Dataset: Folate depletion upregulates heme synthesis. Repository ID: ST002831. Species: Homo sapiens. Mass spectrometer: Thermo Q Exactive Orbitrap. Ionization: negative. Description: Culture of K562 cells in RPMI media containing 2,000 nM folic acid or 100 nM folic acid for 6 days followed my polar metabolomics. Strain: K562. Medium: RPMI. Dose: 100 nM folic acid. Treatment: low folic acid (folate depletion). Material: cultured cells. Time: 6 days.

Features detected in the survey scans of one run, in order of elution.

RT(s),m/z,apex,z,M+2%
429,254.030,4.5e5,1,-
429,198.041,2.4e5,-,-
429,186.004,9.0e4,-,-
431,177.040,4.2e5,-,-
431,210.041,3.1e5,-,-
431,294.993,2.9e5,-,-
431,181.014,2.3e5,-,-
431,366.068,1.7e5,-,-
431,261.061,8.6e4,-,-
431,293.997,8.4e4,-,-
431,168.082,7.7e4,-,-
433,139.999,7.0e5,-,-
433,99.020,6.6e5,-,-
433,239.020,4.6e5,1,-
433,784.154,2.4e5,1,-
433,275.088,2.1e5,-,-
433,182.046,2.0e5,-,-
433,131.046,1.7e5,-,-
433,348.057,1.3e5,-,-
433,391.571,1.3e5,2,-
433,164.992,1.1e5,-,-
433,205.035,8.7e4,-,-
435,237.015,5.0e5,1,-
435,172.025,4.8e5,-,-
435,429.067,4.4e5,1,2
435,261.025,3.8e5,1,-
435,215.067,3.7e5,1,-
435,293.051,3.6e5,1,13
435,297.073,2.3e5,1,-
435,91.022,2.1e5,-,-
435,120.070,2.0e5,-,-
435,317.051,1.8e5,-,-
435,251.019,1.6e5,-,-
435,220.046,1.3e5,-,-
435,364.081,1.1e5,-,-
435,113.024,1.1e5,-,-
435,215.020,1.1e5,-,-
435,345.046,1.0e5,-,-
435,129.092,1.0e5,-,-
435,188.020,1.0e5,-,-
